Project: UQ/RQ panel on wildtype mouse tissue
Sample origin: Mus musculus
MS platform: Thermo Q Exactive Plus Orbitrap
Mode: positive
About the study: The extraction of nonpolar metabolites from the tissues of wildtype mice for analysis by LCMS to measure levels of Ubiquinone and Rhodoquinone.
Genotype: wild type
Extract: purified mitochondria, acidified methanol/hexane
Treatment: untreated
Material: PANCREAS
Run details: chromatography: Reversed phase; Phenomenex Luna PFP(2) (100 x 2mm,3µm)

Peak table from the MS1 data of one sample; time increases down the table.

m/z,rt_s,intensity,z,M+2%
844.482,154,3.2e4,1,-
884.544,154,2.7e4,-,-
839.559,154,7.5e4,-,-
928.580,154,3.7e4,1,-
886.550,154,4.5e4,-,-
943.479,154,3.1e4,1,-
731.585,154,3.0e4,-,-
721.570,154,2.2e4,-,-
886.756,154,2.8e4,-,-
930.601,154,2.2e4,-,-
884.527,155,2.6e4,-,-
903.571,155,3.7e4,-,-
842.661,155,6.3e4,-,-
822.546,155,2.7e4,-,-
881.618,155,2.6e4,-,-
721.582,155,2.3e4,-,-
748.613,155,7.7e4,-,-
773.597,155,4.1e4,-,-
886.561,155,3.6e4,-,-
842.514,155,2.5e4,-,-
864.529,155,2.4e4,-,-
929.583,155,2.2e4,-,-
862.531,155,3.2e4,-,-
758.854,155,3.8e4,-,-
738.539,155,3.0e4,-,-
932.519,155,2.2e4,-,-
874.505,156,3.3e4,-,-
864.546,156,2.5e4,-,-
758.274,156,4.1e4,-,-
943.488,156,2.9e4,-,-
850.521,156,2.3e4,-,-
797.586,156,5.3e4,-,-
758.342,156,2.6e4,-,-
952.772,157,3.7e4,-,-
818.572,157,5.0e4,-,-
749.623,157,3.9e4,-,-
797.543,157,6.1e4,-,-
886.554,157,3.6e4,-,-
758.798,157,3.2e4,-,-
933.535,157,2.6e4,-,-
722.507,157,2.4e4,-,-
848.537,158,4.0e4,-,-
852.547,158,2.9e4,1,-
815.682,158,8.0e4,-,-
898.724,158,2.5e4,-,-
821.536,158,2.4e4,-,-
800.550,158,5.5e4,1,-
886.566,158,3.7e4,-,-
884.748,158,3.1e4,-,-
897.707,158,2.7e4,-,-
867.663,158,2.6e4,-,-
884.531,158,2.3e4,-,-
839.630,158,7.9e4,-,-
948.744,158,5.1e4,-,-
866.677,158,4.9e4,-,-
824.578,158,3.4e4,-,-
862.529,158,2.9e4,-,-
864.645,158,2.7e4,-,-
864.513,158,2.3e4,-,-
950.752,158,2.2e4,-,-
798.530,158,7.9e4,1,-
611.541,158,5.1e4,1,-
928.768,158,3.6e4,-,-
843.519,158,2.2e4,-,-
875.731,158,5.3e4,-,-
648.450,158,4.1e4,1,-
886.745,158,3.3e4,-,-
822.530,159,6.5e4,-,-
827.571,159,4.3e4,-,-
914.759,159,2.7e4,-,-
856.586,159,6.1e4,1,-
864.640,159,3.4e4,-,-
949.746,159,3.4e4,-,-
852.538,159,2.9e4,-,-
621.510,159,7.1e4,-,-
924.731,159,4.1e4,-,-
862.543,159,2.8e4,-,-
896.710,159,4.1e4,-,-
839.542,159,3.4e4,-,-
867.662,159,2.9e4,-,-
886.549,159,3.3e4,-,-
881.506,159,2.4e4,-,-
842.528,159,2.3e4,-,-
823.549,159,2.3e4,-,-
932.519,159,2.2e4,-,-
820.568,160,4.4e4,-,-
843.684,160,3.6e4,-,-
748.512,160,2.4e4,-,-
854.586,160,3.4e4,-,-
846.614,160,2.4e4,-,-
886.756,160,3.4e4,-,-
912.564,160,2.9e4,-,-
903.750,160,2.4e4,-,-
797.548,160,6.4e4,-,-
731.585,160,3.6e4,-,-
852.534,160,3.4e4,-,-
842.505,160,2.8e4,-,-
824.606,160,2.4e4,-,-
759.267,160,2.2e4,-,-
815.702,161,6.5e4,-,-
